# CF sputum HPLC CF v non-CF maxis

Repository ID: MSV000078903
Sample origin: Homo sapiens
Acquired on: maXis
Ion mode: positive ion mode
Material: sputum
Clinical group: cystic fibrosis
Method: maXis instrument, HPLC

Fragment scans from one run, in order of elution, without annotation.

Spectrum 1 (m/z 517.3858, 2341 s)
{"peakList": {"471.286": 100, "176.992": 93, "473.297": 69, "472.296": 68, "515.317": 56, "453.286": 49, "474.300": 47, "475.279": 42, "195.000": 38, "194.090": 34, "156.075": 32, "158.980": 32, "165.094": 32, "177.084": 32}}

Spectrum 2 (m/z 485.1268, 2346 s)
{"peakList": {"445.268": 100, "153.129": 74, "225.062": 71, "269.996": 66, "359.030": 63, "224.068": 60, "311.254": 60, "368.254": 60, "414.199": 60, "116.077": 57, "127.143": 57, "285.185": 57, "466.269": 57, "199.132": 54}}

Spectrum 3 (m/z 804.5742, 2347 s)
{"peakList": {"184.073": 100, "745.478": 100, "746.482": 43, "621.484": 40, "146.981": 38, "622.491": 37, "747.489": 25, "361.277": 14, "599.499": 12, "226.952": 11, "745.558": 11, "740.553": 9, "802.565": 9, "363.292": 8}}

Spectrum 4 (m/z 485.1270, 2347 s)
{"peakList": {"445.272": 100, "176.992": 82, "385.297": 68, "226.057": 65, "104.106": 62, "146.985": 60, "171.008": 60, "427.282": 60, "483.346": 57, "220.036": 55, "363.042": 55, "283.032": 52, "454.288": 52, "216.924": 48}}

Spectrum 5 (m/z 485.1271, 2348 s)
{"peakList": {"445.266": 100, "225.060": 54, "441.389": 44, "483.298": 44, "223.072": 39, "127.038": 38, "227.038": 38, "301.111": 38, "176.992": 36, "371.244": 36, "95.086": 34, "158.957": 34, "300.087": 34, "317.125": 34}}

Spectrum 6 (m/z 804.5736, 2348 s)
{"peakList": {"184.073": 100, "745.481": 96, "621.484": 94, "146.983": 80, "746.480": 47, "226.952": 36, "622.486": 24, "747.482": 24, "489.233": 18, "623.496": 18, "601.498": 17, "362.922": 16, "599.502": 16, "801.571": 15}}

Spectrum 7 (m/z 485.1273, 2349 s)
{"peakList": {"445.274": 100, "225.065": 95, "227.046": 81, "226.051": 78, "215.063": 73, "481.272": 68, "329.172": 65, "359.072": 65, "198.154": 59, "443.312": 59, "164.930": 54, "224.063": 54, "482.350": 54, "134.013": 51}}

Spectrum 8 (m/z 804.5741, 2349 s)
{"peakList": {"184.073": 100, "745.478": 58, "621.487": 36, "622.487": 35, "146.981": 26, "746.476": 19, "747.488": 18, "226.954": 15, "623.505": 11, "489.242": 8, "600.508": 8, "164.008": 7, "740.563": 7, "416.289": 6}}

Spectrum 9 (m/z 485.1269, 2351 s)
{"peakList": {"301.058": 100, "224.059": 65, "300.056": 59, "150.049": 54, "165.124": 48, "416.197": 46, "445.263": 46, "302.060": 44, "346.196": 44, "158.965": 43, "176.992": 43, "145.998": 41, "227.042": 39, "259.166": 39}}

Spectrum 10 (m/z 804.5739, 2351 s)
{"peakList": {"184.073": 100, "745.482": 54, "621.482": 43, "146.982": 34, "746.481": 20, "226.951": 16, "622.492": 16, "623.484": 11, "313.275": 11, "599.505": 10, "519.231": 8, "430.901": 7, "747.493": 7, "164.010": 6}}

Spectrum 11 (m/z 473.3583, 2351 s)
{"peakList": {"471.281": 100, "315.151": 60, "417.345": 50, "151.130": 48, "234.136": 48, "261.228": 44, "456.707": 42, "382.319": 40, "111.039": 38, "135.115": 38, "323.130": 38, "424.369": 38, "471.353": 38, "243.119": 37}}

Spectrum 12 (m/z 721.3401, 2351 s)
{"peakList": {"184.073": 100, "361.273": 46, "226.955": 12, "364.260": 10, "365.262": 8, "362.277": 7, "177.091": 7, "117.067": 6, "583.510": 6, "191.180": 6, "121.101": 5, "105.071": 5, "269.227": 5, "97.063": 5}}

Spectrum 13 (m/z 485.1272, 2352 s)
{"peakList": {"445.276": 100, "300.057": 91, "301.058": 88, "483.368": 76, "315.162": 74, "304.057": 68, "342.304": 68, "347.136": 65, "167.051": 62, "455.319": 62, "199.130": 59, "450.377": 59, "453.306": 59, "481.543": 59}}

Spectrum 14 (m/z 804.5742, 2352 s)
{"peakList": {"745.480": 100, "184.073": 93, "621.483": 76, "746.476": 64, "146.981": 55, "622.484": 29, "430.914": 20, "387.297": 20, "747.495": 18, "489.231": 16, "158.967": 16, "226.952": 16, "802.578": 13, "623.493": 13}}

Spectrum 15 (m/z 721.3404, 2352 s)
{"peakList": {"184.074": 100, "361.273": 54, "362.277": 12, "279.268": 10, "185.077": 8, "226.955": 7, "364.263": 7, "203.178": 6, "185.131": 6, "666.497": 6, "583.508": 5, "266.277": 5, "95.082": 4, "125.001": 4}}

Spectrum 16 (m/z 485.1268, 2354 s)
{"peakList": {"176.993": 100, "445.267": 54, "411.098": 43, "207.100": 41, "192.043": 39, "355.079": 39, "417.297": 37, "483.260": 37, "225.070": 36, "483.367": 36, "232.988": 34, "287.014": 34, "357.319": 34, "401.202": 34}}

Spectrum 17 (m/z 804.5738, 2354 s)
{"peakList": {"184.073": 100, "621.482": 61, "745.480": 60, "746.482": 35, "146.981": 33, "622.491": 28, "623.500": 28, "226.949": 18, "337.273": 16, "599.504": 16, "548.312": 11, "747.507": 10, "164.004": 10, "489.237": 10}}

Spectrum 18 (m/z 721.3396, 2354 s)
{"peakList": {"184.073": 100, "361.273": 61, "364.263": 17, "177.089": 14, "362.284": 9, "185.075": 8, "279.269": 7, "226.952": 7, "266.283": 5, "97.101": 5, "201.164": 4, "269.225": 4}}

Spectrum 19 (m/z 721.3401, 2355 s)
{"peakList": {"184.073": 100, "361.273": 55, "364.261": 18, "203.179": 11, "362.281": 8, "177.091": 8, "185.077": 8, "542.496": 7, "399.174": 6, "269.231": 6, "279.276": 6, "359.262": 5, "137.132": 5, "185.131": 5}}

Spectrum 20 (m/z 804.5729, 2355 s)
{"peakList": {"745.480": 100, "184.073": 99, "621.486": 60, "622.486": 42, "146.981": 36, "746.477": 29, "747.494": 24, "164.009": 20, "226.950": 16, "489.237": 12, "623.494": 12, "388.302": 10, "313.273": 10, "387.290": 9}}

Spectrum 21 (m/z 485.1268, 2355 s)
{"peakList": {"445.274": 100, "176.992": 74, "155.022": 60, "345.272": 60, "483.326": 56, "415.236": 54, "433.290": 54, "245.091": 51, "299.068": 49, "343.210": 49, "137.005": 47, "224.074": 47, "441.303": 47, "173.079": 44}}

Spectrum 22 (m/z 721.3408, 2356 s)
{"peakList": {"184.073": 100, "361.275": 37, "177.092": 10, "364.262": 8, "399.185": 7, "362.278": 7, "203.180": 6, "345.131": 5, "185.075": 4}}

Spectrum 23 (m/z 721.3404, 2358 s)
{"peakList": {"184.074": 100, "361.274": 52, "364.262": 15, "362.276": 12, "279.263": 8, "269.227": 7, "177.092": 7, "185.077": 6, "330.275": 5, "133.101": 5, "119.084": 4, "438.297": 4, "287.236": 4, "203.182": 4}}

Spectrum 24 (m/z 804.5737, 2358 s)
{"peakList": {"184.073": 100, "621.488": 99, "745.477": 63, "146.983": 56, "746.478": 52, "226.952": 43, "622.492": 30, "623.497": 25, "747.484": 16, "548.311": 14, "164.010": 14, "748.500": 13, "337.269": 10, "601.515": 10}}

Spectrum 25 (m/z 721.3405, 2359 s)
{"peakList": {"184.073": 100, "361.276": 45, "177.090": 10, "226.949": 10, "364.264": 9, "185.079": 9, "203.181": 8, "279.270": 7, "362.280": 7, "109.099": 6, "584.513": 6, "345.127": 5, "187.146": 5, "365.142": 5}}

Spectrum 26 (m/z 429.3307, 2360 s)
{"peakList": {"158.964": 100, "226.954": 21, "138.136": 16, "233.258": 15, "311.292": 15, "427.304": 15, "91.981": 14, "153.088": 14, "205.102": 14, "426.809": 14, "90.975": 13, "112.958": 13, "281.217": 13, "324.321": 13}}

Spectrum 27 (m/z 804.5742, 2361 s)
{"peakList": {"184.073": 100, "745.481": 87, "621.485": 63, "746.482": 61, "622.486": 48, "146.982": 46, "747.474": 24, "164.006": 20, "623.494": 16, "294.940": 14, "362.924": 13, "388.184": 11, "185.079": 10, "226.951": 9}}

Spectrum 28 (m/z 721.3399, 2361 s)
{"peakList": {"184.074": 100, "361.273": 70, "364.261": 21, "362.279": 13, "279.267": 12, "226.949": 10, "203.179": 9, "185.081": 8, "133.101": 8, "269.228": 7, "399.178": 7, "539.528": 7, "177.092": 7, "121.098": 6}}

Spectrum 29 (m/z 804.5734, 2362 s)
{"peakList": {"184.073": 100, "745.475": 74, "146.982": 49, "746.483": 31, "621.487": 29, "226.950": 21, "622.490": 21, "747.484": 15, "548.316": 14, "313.272": 13, "599.507": 12, "623.496": 11, "489.233": 9, "337.273": 9}}

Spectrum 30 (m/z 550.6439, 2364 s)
{"peakList": {"184.073": 100, "264.268": 72, "548.611": 63, "179.041": 57, "226.952": 57, "261.138": 57, "433.332": 54, "293.150": 52, "419.281": 50, "101.079": 48, "254.248": 46, "268.313": 46, "345.268": 46, "369.335": 46}}

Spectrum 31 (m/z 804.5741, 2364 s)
{"peakList": {"184.073": 100, "745.475": 79, "146.981": 66, "621.485": 63, "622.489": 30, "746.487": 29, "185.071": 13, "430.919": 12, "747.489": 11, "124.998": 10, "748.507": 10, "226.952": 9, "599.506": 8, "164.998": 8}}

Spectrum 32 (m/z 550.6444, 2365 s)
{"peakList": {"298.347": 100, "537.731": 74, "548.599": 74, "341.275": 66, "325.920": 63, "383.322": 63, "547.392": 63, "185.989": 60, "409.270": 60, "434.897": 60, "436.686": 60, "516.801": 60, "281.167": 57, "300.314": 57}}

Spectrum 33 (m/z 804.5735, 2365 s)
{"peakList": {"184.074": 100, "621.485": 68, "745.476": 62, "146.982": 37, "622.487": 31, "746.485": 27, "747.496": 23, "441.226": 12, "158.966": 12, "226.952": 11, "387.292": 11, "185.078": 10, "362.929": 10, "536.312": 10}}

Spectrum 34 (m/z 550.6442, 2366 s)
{"peakList": {"548.616": 100, "298.351": 85, "93.069": 72, "510.407": 67, "97.099": 64, "103.055": 62, "314.292": 62, "111.050": 59, "412.155": 59, "142.066": 56, "299.354": 56, "441.251": 56, "443.304": 56, "484.347": 56}}

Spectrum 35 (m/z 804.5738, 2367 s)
{"peakList": {"184.074": 100, "621.485": 81, "745.479": 79, "146.982": 65, "746.483": 42, "622.488": 30, "226.949": 28, "623.497": 22, "362.926": 19, "599.501": 16, "430.912": 15, "747.484": 13, "164.008": 10, "621.560": 10}}

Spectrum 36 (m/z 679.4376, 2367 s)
{"peakList": {"184.076": 100, "311.291": 93, "226.952": 89, "677.478": 87, "297.282": 75, "401.221": 47, "322.265": 44, "117.094": 42, "321.082": 40, "353.940": 40, "391.186": 40, "676.483": 40, "132.988": 38, "270.986": 38}}

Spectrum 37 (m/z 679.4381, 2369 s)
{"peakList": {"184.074": 100, "297.281": 97, "677.466": 93, "311.257": 67, "311.295": 65, "603.405": 50, "614.483": 43, "97.097": 42, "297.246": 42, "607.461": 42, "105.112": 40, "405.038": 40, "489.265": 40, "541.329": 38}}

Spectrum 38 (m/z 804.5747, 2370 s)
{"peakList": {"184.074": 100, "745.478": 83, "621.486": 64, "146.983": 52, "746.482": 28, "622.489": 26, "226.950": 23, "362.925": 21, "313.267": 17, "317.189": 17, "164.009": 16, "185.077": 14, "599.514": 12, "623.500": 12}}

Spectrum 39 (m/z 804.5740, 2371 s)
{"peakList": {"184.075": 100, "621.483": 77, "745.480": 55, "746.478": 44, "146.983": 39, "622.491": 36, "226.954": 26, "623.489": 21, "747.482": 16, "749.500": 12, "363.287": 10, "362.926": 9, "401.947": 8, "171.118": 8}}

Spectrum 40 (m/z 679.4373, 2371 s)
{"peakList": {"184.073": 100, "677.484": 82, "226.951": 71, "292.290": 47, "378.179": 47, "322.369": 45, "303.216": 44, "221.146": 40, "312.292": 40, "380.282": 40, "332.275": 36, "398.328": 36, "402.242": 36, "409.134": 36}}

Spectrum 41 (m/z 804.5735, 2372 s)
{"peakList": {"184.074": 100, "745.479": 61, "621.484": 49, "146.982": 48, "746.481": 32, "622.494": 24, "623.496": 16, "158.963": 12, "738.551": 11, "363.285": 10, "430.918": 10, "747.500": 10, "226.951": 9, "239.240": 9}}

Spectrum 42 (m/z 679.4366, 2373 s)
{"peakList": {"184.072": 100, "226.954": 61, "311.291": 46, "677.507": 37, "677.436": 31, "415.172": 30, "265.977": 29, "393.292": 29, "677.175": 27, "225.108": 26, "323.287": 26, "326.337": 25, "542.338": 25, "158.962": 24}}

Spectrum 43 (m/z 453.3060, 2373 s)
{"peakList": {"451.332": 100, "227.120": 85, "106.948": 81, "166.092": 81, "223.129": 81, "248.095": 81, "133.085": 78, "184.133": 74, "377.167": 74, "385.174": 74, "221.072": 70, "239.146": 70, "383.109": 70, "316.176": 52}}

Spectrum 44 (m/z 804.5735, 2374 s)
{"peakList": {"184.075": 100, "745.474": 64, "146.981": 60, "621.483": 47, "746.484": 39, "622.486": 32, "164.010": 18, "599.494": 16, "226.953": 15, "747.475": 13, "164.993": 11, "430.920": 11, "131.083": 11, "389.278": 10}}

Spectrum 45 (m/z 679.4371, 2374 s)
{"peakList": {"184.076": 100, "311.252": 71, "184.104": 69, "677.433": 64, "119.084": 62, "323.196": 60, "603.410": 55, "676.459": 55, "546.259": 52, "676.255": 52, "110.034": 50, "253.146": 50, "423.325": 50, "675.510": 50}}

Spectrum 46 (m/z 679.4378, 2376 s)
{"peakList": {"184.075": 100, "677.444": 68, "185.079": 65, "677.396": 52, "147.994": 48, "214.125": 43, "297.280": 40, "337.068": 37, "577.733": 37, "195.105": 35, "280.258": 35, "362.929": 35, "476.339": 35, "120.089": 33}}

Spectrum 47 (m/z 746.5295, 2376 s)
{"peakList": {"184.074": 100, "164.010": 29, "361.273": 15, "605.547": 15, "703.475": 13, "185.074": 9, "387.288": 9, "146.982": 7, "226.946": 7, "606.555": 7, "605.491": 6, "120.969": 6, "390.279": 6, "679.418": 6}}

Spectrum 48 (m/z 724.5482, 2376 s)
{"peakList": {"361.273": 100, "184.074": 53, "362.276": 35, "364.264": 18, "269.228": 16, "279.268": 12, "121.103": 11, "542.492": 11, "721.318": 10, "363.276": 8, "177.162": 8, "146.983": 8, "203.183": 7, "722.323": 7}}

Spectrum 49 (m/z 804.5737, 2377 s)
{"peakList": {"184.073": 100, "745.477": 63, "621.483": 53, "746.474": 39, "146.981": 32, "622.491": 17, "747.500": 16, "226.952": 14, "164.007": 13, "623.493": 10, "337.280": 8, "430.914": 8, "625.529": 8, "361.279": 8}}

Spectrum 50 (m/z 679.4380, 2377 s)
{"peakList": {"677.477": 100, "226.952": 35, "184.073": 33, "267.126": 29, "345.198": 27, "186.089": 26, "117.069": 25, "432.273": 25, "464.348": 25, "284.266": 24, "323.183": 24, "378.275": 24, "395.184": 24, "398.300": 24}}

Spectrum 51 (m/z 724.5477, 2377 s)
{"peakList": {"361.274": 100, "184.073": 56, "362.278": 29, "364.261": 21, "203.180": 15, "279.265": 15, "107.086": 14, "365.265": 12, "666.486": 12, "363.282": 12, "204.182": 12, "542.479": 11, "105.072": 10, "137.132": 9}}

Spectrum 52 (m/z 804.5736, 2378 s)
{"peakList": {"184.073": 100, "745.474": 58, "621.481": 42, "146.984": 29, "746.474": 29, "622.488": 23, "599.502": 18, "226.949": 14, "623.492": 13, "747.496": 13, "185.079": 11, "313.272": 9, "619.465": 9, "387.287": 9}}

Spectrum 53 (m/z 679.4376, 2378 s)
{"peakList": {"677.463": 100, "184.083": 93, "373.211": 71, "270.979": 55, "242.925": 44, "309.066": 44, "677.386": 44, "468.375": 42, "124.994": 40, "297.276": 40, "174.941": 38, "219.178": 38, "344.183": 38, "212.218": 35}}

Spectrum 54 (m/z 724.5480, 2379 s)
{"peakList": {"361.273": 100, "184.074": 48, "364.264": 24, "362.277": 18, "542.493": 13, "279.267": 12, "203.183": 12, "373.210": 10, "583.502": 9, "666.484": 9, "123.116": 9, "171.117": 9, "185.077": 8, "95.086": 8}}

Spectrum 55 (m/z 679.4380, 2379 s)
{"peakList": {"677.482": 100, "169.067": 47, "185.076": 40, "312.289": 40, "449.348": 39, "227.964": 37, "549.332": 37, "183.099": 35, "270.976": 35, "343.224": 35, "547.349": 35, "618.036": 35, "675.065": 35, "677.403": 35}}

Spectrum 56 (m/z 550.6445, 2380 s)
{"peakList": {"119.085": 100, "481.281": 86, "270.275": 84, "252.264": 51, "548.355": 51, "120.964": 49, "214.113": 47, "514.336": 47, "547.168": 47, "120.086": 45, "162.942": 45, "169.103": 45, "248.104": 45, "283.261": 45}}

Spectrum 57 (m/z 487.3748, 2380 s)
{"peakList": {"219.055": 100, "485.107": 32, "484.921": 30, "157.062": 29, "259.109": 29, "453.310": 29, "485.342": 28, "318.110": 26, "387.166": 26, "390.180": 26, "468.285": 26, "162.937": 25, "207.098": 25, "401.344": 25}}

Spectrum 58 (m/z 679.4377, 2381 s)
{"peakList": {"226.955": 100, "375.223": 67, "676.388": 67, "311.252": 61, "265.986": 59, "211.125": 51, "327.220": 49, "122.962": 47, "270.869": 47, "677.863": 47, "112.047": 45, "677.489": 45, "129.984": 43, "270.973": 43}}

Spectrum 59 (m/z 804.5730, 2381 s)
{"peakList": {"184.074": 100, "745.480": 80, "621.487": 51, "622.489": 49, "146.982": 48, "746.483": 27, "226.952": 26, "747.492": 21, "599.503": 17, "748.491": 14, "740.566": 13, "362.925": 11, "265.967": 10, "619.203": 10}}

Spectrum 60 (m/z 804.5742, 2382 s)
{"peakList": {"184.073": 100, "621.483": 63, "745.475": 55, "746.482": 42, "146.982": 40, "622.491": 25, "226.949": 22, "747.484": 15, "599.530": 13, "626.502": 10, "387.292": 9, "86.099": 7, "143.089": 7, "549.323": 7}}

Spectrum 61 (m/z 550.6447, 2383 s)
{"peakList": {"119.085": 100, "226.950": 34, "311.295": 34, "298.345": 32, "548.312": 25, "419.192": 22, "204.118": 20, "473.328": 20, "236.243": 19, "263.123": 19, "299.351": 19, "307.116": 19, "452.866": 19, "153.053": 18}}

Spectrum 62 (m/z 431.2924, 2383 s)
{"peakList": {"158.965": 100, "226.951": 85, "429.320": 56, "429.265": 13, "357.007": 10, "383.225": 9, "315.153": 8, "428.259": 8, "228.954": 8, "160.039": 8, "365.144": 8, "277.184": 7, "287.068": 7, "305.220": 7}}

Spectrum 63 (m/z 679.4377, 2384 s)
{"peakList": {"184.072": 100, "677.482": 84, "677.398": 53, "337.214": 51, "193.119": 44, "334.246": 44, "503.394": 44, "263.157": 42, "221.081": 40, "379.285": 37, "401.251": 37, "410.172": 37, "184.106": 35, "223.069": 35}}

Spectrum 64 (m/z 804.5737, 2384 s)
{"peakList": {"184.074": 100, "745.477": 54, "621.484": 53, "746.477": 34, "622.491": 29, "146.980": 24, "599.493": 12, "747.503": 10, "145.999": 9, "226.955": 8, "623.492": 8, "313.274": 7, "748.482": 7, "740.532": 6}}

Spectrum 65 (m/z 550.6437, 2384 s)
{"peakList": {"119.086": 100, "419.183": 61, "270.278": 49, "264.277": 46, "167.975": 39, "311.308": 39, "547.384": 38, "276.804": 33, "408.253": 33, "388.270": 30, "353.159": 29, "521.499": 29, "373.204": 28, "513.151": 28}}

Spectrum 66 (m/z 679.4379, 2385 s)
{"peakList": {"677.404": 100, "184.075": 82, "226.954": 81, "374.316": 69, "373.211": 66, "677.486": 55, "311.303": 53, "377.263": 48, "172.988": 40, "393.309": 37, "298.285": 35, "310.161": 35, "357.202": 34, "407.322": 34}}

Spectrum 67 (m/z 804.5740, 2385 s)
{"peakList": {"745.481": 100, "184.074": 99, "621.484": 57, "146.981": 49, "622.486": 34, "746.485": 24, "599.505": 17, "226.949": 15, "623.497": 14, "362.929": 14, "747.497": 14, "185.077": 14, "120.967": 11, "373.220": 11}}

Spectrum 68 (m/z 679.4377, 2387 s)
{"peakList": {"677.484": 100, "184.077": 74, "374.311": 74, "311.292": 60, "677.402": 57, "365.129": 53, "300.156": 51, "150.106": 49, "226.947": 47, "264.264": 47, "378.113": 47, "591.282": 47, "199.093": 45, "672.004": 45}}

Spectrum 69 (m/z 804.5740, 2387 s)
{"peakList": {"184.074": 100, "621.485": 72, "745.478": 50, "146.983": 47, "622.488": 32, "746.477": 31, "747.479": 18, "625.519": 12, "164.011": 10, "526.320": 10, "600.520": 10, "624.510": 10, "500.307": 9, "204.212": 9}}

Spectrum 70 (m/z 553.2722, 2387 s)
{"peakList": {"550.628": 100, "551.632": 76, "264.269": 6, "419.182": 6, "551.352": 6, "270.282": 6, "311.296": 6, "283.263": 5, "550.707": 4}}

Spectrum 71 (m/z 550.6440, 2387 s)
{"peakList": {"119.086": 100, "419.186": 56, "298.347": 41, "299.220": 38, "373.207": 38, "484.431": 37, "252.271": 35, "161.047": 34, "263.129": 34, "299.347": 34, "300.242": 34, "119.043": 31, "136.083": 31, "154.132": 31}}

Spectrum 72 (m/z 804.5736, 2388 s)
{"peakList": {"184.073": 100, "745.485": 71, "621.484": 53, "746.485": 47, "622.489": 40, "146.982": 39, "164.011": 21, "623.484": 17, "124.996": 15, "388.298": 13, "747.491": 11, "599.503": 10, "759.520": 9, "802.560": 9}}

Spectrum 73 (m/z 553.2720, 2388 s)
{"peakList": {"550.630": 100, "551.631": 64, "270.279": 7, "419.182": 6, "298.342": 5, "421.190": 4, "420.183": 4, "264.265": 4, "409.289": 4, "550.278": 4}}

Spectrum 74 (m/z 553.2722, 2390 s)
{"peakList": {"550.627": 100, "551.632": 62, "419.185": 17, "270.276": 12, "420.187": 9, "264.266": 8, "296.330": 6, "385.228": 5, "311.301": 5, "283.265": 4}}

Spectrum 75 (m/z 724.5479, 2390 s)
{"peakList": {"361.274": 100, "184.075": 29, "362.276": 25, "364.259": 20, "133.103": 12, "279.268": 11, "203.180": 10, "365.266": 8, "583.511": 8, "373.209": 8, "189.128": 7, "163.147": 7, "397.269": 7, "105.068": 7}}

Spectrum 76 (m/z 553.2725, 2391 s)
{"peakList": {"550.628": 100, "551.631": 53, "419.184": 10, "270.276": 8, "357.188": 5, "409.294": 5, "298.344": 5, "392.257": 5, "150.035": 4, "271.288": 4}}

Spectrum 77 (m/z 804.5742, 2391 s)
{"peakList": {"184.073": 100, "621.489": 51, "745.478": 49, "146.982": 37, "746.478": 37, "622.483": 25, "226.947": 17, "387.278": 11, "747.475": 11, "747.527": 10, "388.301": 7, "478.321": 7, "158.964": 6, "516.200": 6}}

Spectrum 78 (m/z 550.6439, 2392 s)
{"peakList": {"373.209": 100, "419.184": 98, "119.086": 92, "256.221": 86, "285.128": 86, "133.064": 71, "326.122": 65, "106.115": 49, "487.340": 47, "91.057": 45, "178.095": 45, "254.248": 43, "485.420": 43, "127.114": 41}}

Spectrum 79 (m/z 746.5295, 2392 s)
{"peakList": {"184.073": 100, "164.008": 19, "387.290": 19, "605.546": 15, "361.272": 15, "120.964": 12, "606.555": 11, "185.074": 9, "390.282": 8, "703.466": 8, "388.301": 8, "373.214": 8, "146.981": 7, "226.953": 7}}

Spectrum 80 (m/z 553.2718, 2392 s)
{"peakList": {"550.627": 100, "551.632": 61, "419.180": 14, "270.277": 7, "421.195": 6, "511.295": 6, "285.110": 5, "551.164": 5, "311.255": 5, "420.181": 5, "219.064": 4}}

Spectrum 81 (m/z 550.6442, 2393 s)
{"peakList": {"119.084": 100, "419.177": 95, "263.126": 48, "266.246": 43, "325.116": 40, "133.063": 36, "420.184": 34, "111.043": 27, "184.069": 27, "307.117": 27, "548.384": 27, "113.059": 25, "159.118": 25, "283.234": 25}}

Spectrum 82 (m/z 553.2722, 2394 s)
{"peakList": {"550.627": 100, "551.631": 63, "419.179": 14, "270.278": 13, "325.118": 9, "420.191": 9, "164.007": 7, "421.195": 7, "551.256": 6, "198.971": 5, "211.126": 5, "409.288": 5, "551.701": 5, "492.300": 4}}

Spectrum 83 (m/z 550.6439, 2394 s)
{"peakList": {"119.086": 100, "419.183": 79, "373.216": 57, "325.116": 56, "263.127": 51, "298.347": 36, "226.247": 33, "242.161": 30, "270.279": 29, "511.291": 29, "452.473": 27, "358.252": 26, "419.139": 26, "461.333": 26}}

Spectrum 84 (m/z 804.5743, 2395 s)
{"peakList": {"184.073": 100, "146.982": 99, "621.486": 80, "745.480": 66, "746.483": 52, "622.486": 30, "226.950": 21, "599.505": 15, "164.010": 14, "185.084": 13, "749.505": 13, "294.941": 13, "665.600": 12, "146.811": 10}}

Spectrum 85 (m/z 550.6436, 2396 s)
{"peakList": {"419.183": 100, "119.087": 56, "120.088": 49, "373.219": 38, "133.064": 31, "298.368": 19, "311.125": 19, "269.063": 18, "129.059": 17, "311.290": 17, "406.295": 17, "409.267": 17, "419.021": 17, "242.175": 16}}

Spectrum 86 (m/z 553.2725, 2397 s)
{"peakList": {"550.630": 100, "551.632": 98, "419.182": 43, "420.187": 12, "511.285": 8, "551.364": 7, "373.211": 7, "409.291": 7, "285.107": 6, "311.293": 6, "421.207": 6, "551.712": 6, "550.702": 5, "240.269": 5}}

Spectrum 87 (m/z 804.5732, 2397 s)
{"peakList": {"184.073": 100, "745.476": 98, "621.484": 91, "146.982": 73, "622.489": 57, "746.480": 55, "553.251": 27, "164.008": 19, "226.953": 19, "362.923": 18, "599.506": 18, "747.479": 18, "430.913": 17, "749.521": 16}}

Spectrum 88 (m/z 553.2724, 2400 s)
{"peakList": {"550.629": 100, "551.632": 72, "419.183": 28, "264.267": 7, "270.279": 7, "409.294": 7, "149.025": 6, "551.292": 5, "357.191": 5, "421.195": 5, "513.530": 4, "551.359": 4}}

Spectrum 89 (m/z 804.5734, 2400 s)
{"peakList": {"184.074": 100, "146.982": 42, "745.477": 41, "226.953": 28, "622.487": 26, "621.485": 23, "746.484": 21, "164.010": 14, "362.928": 10, "623.494": 10, "747.484": 10, "363.330": 8, "374.215": 8, "749.541": 8}}

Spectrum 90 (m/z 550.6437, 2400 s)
{"peakList": {"119.086": 100, "419.182": 82, "325.117": 51, "226.256": 40, "547.495": 35, "420.185": 32, "270.278": 29, "329.210": 27, "91.055": 25, "117.071": 25, "305.171": 23, "374.240": 23, "548.425": 23, "453.082": 22}}

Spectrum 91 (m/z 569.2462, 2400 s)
{"peakList": {"226.952": 100, "158.965": 45, "184.077": 14, "362.921": 10, "90.973": 9, "177.107": 8, "227.956": 8, "250.254": 8, "125.136": 7, "217.076": 7, "368.274": 7, "453.255": 7, "467.292": 7, "548.383": 7}}
